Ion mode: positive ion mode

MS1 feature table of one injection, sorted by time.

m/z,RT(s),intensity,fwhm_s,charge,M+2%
831.568,1017,9.0e1,4,1,-
747.504,1017,8.5e1,7,1,-
848.583,1018,1.1e2,4,1,-
826.541,1018,9.0e1,4,-,-
305.206,1018,3.7e1,5,-,-
834.579,1018,7.7e1,4,1,44
337.267,1018,6.2e1,4,-,-
309.236,1018,6.0e1,3,-,-
475.343,1018,5.6e1,3,-,-
583.430,1018,5.6e1,6,1,-
836.548,1018,3.9e1,5,-,-
588.459,1019,1.5e2,5,-,-
847.575,1019,9.1e1,5,-,-
515.370,1019,6.4e1,5,-,-
827.554,1019,4.8e1,5,-,-
215.181,1019,3.4e1,3,-,-
1084.844,1019,8.5e1,4,1,-
789.537,1019,7.9e1,5,-,-
233.189,1019,5.7e1,6,-,-
857.418,1019,5.2e1,5,-,-
621.276,1019,4.8e1,4,-,-
778.552,1020,9.4e1,5,-,-
461.324,1020,1.1e2,9,-,-
767.541,1021,8.1e1,9,-,-
811.539,1021,4.3e1,9,-,-
787.468,1021,7.1e1,8,-,-
760.443,1021,7.0e1,5,-,-
703.418,1021,6.6e1,4,-,-
321.313,1021,6.0e1,5,-,-
605.373,1021,4.6e1,8,-,-
800.488,1021,4.3e1,3,1,-
732.468,1021,3.6e1,4,-,-
692.423,1021,3.6e1,4,-,-
674.411,1021,3.5e1,5,-,-
698.448,1022,1.5e2,4,1,-
658.416,1022,9.9e1,4,-,-
720.423,1022,7.6e1,6,-,-
228.195,1022,5.9e1,4,-,-
772.491,1022,5.7e1,6,-,-
685.434,1022,4.0e1,8,-,-
744.440,1022,3.5e1,3,-,-
952.600,1022,1.1e2,5,1,-
610.181,1022,7.9e1,6,1,61
721.414,1022,4.0e1,3,-,-
719.384,1022,3.9e1,4,-,-
454.421,1023,8.2e1,5,-,-
536.168,1023,7.0e1,5,-,-
415.355,1023,4.3e1,5,-,-
144.983,1025,5.9e1,10,-,-
102.090,1025,3.7e1,4,-,-
519.297,1026,1.4e2,8,1,-
517.294,1026,1.2e2,6,-,-
928.575,1027,1.3e2,9,-,-
182.188,1027,4.2e1,29,-,-
569.422,1027,8.4e1,19,1,-
975.547,1028,1.3e2,11,-,-
489.356,1028,7.3e1,13,-,-
1043.497,1028,6.5e1,4,-,-
933.532,1028,4.1e1,2,-,-
518.304,1028,3.5e1,5,-,-
391.283,1029,1.3e2,13,1,-
371.315,1029,5.4e1,7,1,-
639.282,1029,4.8e1,6,-,-
889.542,1029,3.8e1,4,-,-
651.283,1029,3.7e1,8,1,-
419.311,1029,1.3e2,6,-,-
609.299,1029,9.8e1,6,-,-
554.510,1029,8.3e1,4,1,-
429.372,1029,7.4e1,5,1,-
853.418,1029,6.9e1,3,-,-
621.270,1029,6.1e1,9,-,-
429.367,1030,8.7e1,3,-,-
976.555,1030,7.8e1,12,1,-
445.360,1030,7.3e1,6,-,-
324.320,1030,4.7e1,2,-,-
467.226,1030,4.4e1,3,-,-
465.225,1030,4.4e1,4,-,-
597.481,1030,3.9e1,6,-,-
615.489,1030,1.3e2,11,-,-
595.471,1030,1.1e2,13,-,-
111.116,1030,8.0e1,3,-,-
410.379,1030,6.7e1,3,-,-
957.606,1030,6.2e1,8,-,-
1045.498,1030,6.0e1,12,-,-
109.101,1030,4.0e1,3,-,-
409.381,1031,1.6e2,3,-,-
267.265,1031,8.2e1,5,-,-
427.391,1031,6.9e1,4,-,-
142.096,1031,5.5e1,18,-,-
596.485,1031,5.2e1,9,-,-
149.023,1032,4.8e1,26,-,-
770.575,1034,8.3e1,7,1,-
928.567,1035,1.0e2,13,-,-
888.535,1035,7.0e1,23,1,-
337.271,1035,4.4e1,9,-,-
796.590,1035,3.4e1,6,-,-
519.293,1036,4.1e1,5,-,-
957.616,1036,3.5e1,9,-,-
609.305,1036,5.4e1,6,-,-
327.250,1037,6.9e1,2,-,-
933.534,1037,4.1e1,3,-,-
929.571,1037,6.3e1,11,-,-
188.957,1038,5.2e1,19,-,-
142.094,1038,3.6e1,2,-,-
108.907,1039,9.9e1,47,-,-
849.501,1040,3.9e1,10,-,-
190.960,1041,4.2e1,8,-,-
106.907,1042,1.1e2,48,-,-
848.502,1042,8.0e1,17,-,-
929.561,1042,5.0e1,6,-,-
904.700,1042,4.7e1,6,-,-
234.966,1042,4.0e1,4,-,-
764.543,1043,8.7e1,9,1,-
888.528,1043,6.6e1,5,-,-
956.627,1043,6.0e1,6,-,-
928.579,1043,7.5e1,5,-,-
663.458,1043,5.7e1,4,1,-
763.525,1043,5.7e1,3,-,-
860.666,1043,5.4e1,4,-,-
338.338,1044,4.1e1,18,-,-
816.643,1045,7.4e1,4,-,-
771.505,1045,1.7e2,4,-,-
658.410,1045,5.2e1,3,1,-
787.473,1046,1.3e2,4,1,28
855.430,1046,1.1e2,3,-,-
857.423,1046,1.0e2,4,1,20
740.498,1046,9.6e1,4,-,-
700.463,1046,6.9e1,4,-,-
856.422,1046,6.0e1,4,-,-
503.365,1046,5.4e1,4,1,-
701.454,1046,4.6e1,4,-,-
501.354,1046,4.4e1,6,-,-
142.098,1046,3.6e1,17,-,-
660.431,1046,5.2e1,4,-,-
728.583,1047,7.1e1,4,-,-
772.626,1047,4.9e1,5,-,-
337.272,1048,6.7e1,3,-,-
686.448,1049,8.8e1,6,-,-
731.463,1049,5.9e1,5,-,-
684.566,1049,5.0e1,4,1,-
569.421,1049,1.5e2,5,-,-
820.591,1049,1.3e2,4,1,-
798.520,1049,1.1e2,5,1,-
818.587,1049,1.1e2,4,1,-
758.518,1049,3.7e1,4,-,-
795.557,1050,7.3e1,5,-,-
838.570,1050,5.0e1,5,1,-
333.240,1050,3.9e1,3,-,-
529.390,1050,1.3e2,7,-,-
489.359,1050,1.2e2,6,1,-
633.400,1050,7.0e1,4,-,-
775.538,1050,5.7e1,3,-,-
828.507,1050,5.3e1,4,1,-
687.448,1050,5.0e1,5,-,-
673.433,1050,4.6e1,6,-,-
640.536,1050,4.5e1,2,-,-
713.460,1050,3.9e1,6,-,-
776.528,1050,3.6e1,4,-,-
507.365,1050,3.6e1,4,-,-
726.479,1051,1.3e2,5,1,23
748.449,1051,7.6e1,5,-,-
229.141,1051,4.7e1,3,-,-
597.494,1051,4.6e1,3,-,-
188.960,1052,3.8e1,11,-,-
956.626,1053,3.6e1,5,-,-
552.482,1053,5.0e1,4,-,-
508.455,1053,3.5e1,4,-,-
391.280,1054,3.7e1,11,-,-
182.189,1055,1.0e2,4,-,-
928.569,1055,6.0e1,15,-,-
234.961,1055,3.8e1,8,-,-
236.962,1055,3.7e1,7,-,-
103.957,1056,9.1e1,12,-,-
105.955,1056,4.5e1,4,-,-
342.262,1056,6.2e1,9,-,-
146.982,1056,6.0e1,10,-,-
955.620,1057,1.2e2,15,-,-
440.355,1058,3.4e1,22,-,-
102.090,1059,8.5e1,12,-,-
606.287,1060,9.4e1,13,-,-
608.298,1060,7.9e1,9,1,-
489.351,1061,3.7e1,3,-,-
190.961,1062,3.8e1,7,-,-
956.625,1063,3.8e1,9,-,-
787.393,1066,3.8e1,3,-,-
870.449,1068,1.5e2,4,-,-
965.534,1069,1.5e2,2,2,-
839.496,1069,1.5e2,4,-,-
864.032,1069,1.4e2,2,-,-
868.466,1069,1.4e2,2,-,-
879.456,1069,1.3e2,3,-,-
709.482,1069,7.3e1,4,-,-
596.477,1069,7.2e1,4,-,-
335.149,1069,1.6e2,3,-,-
395.735,1069,1.6e2,3,-,-
135.973,1069,1.4e2,4,-,-
525.207,1069,1.4e2,2,2,-
313.905,1069,1.3e2,5,-,-
185.989,1069,1.3e2,3,-,-
273.895,1069,1.3e2,4,-,-
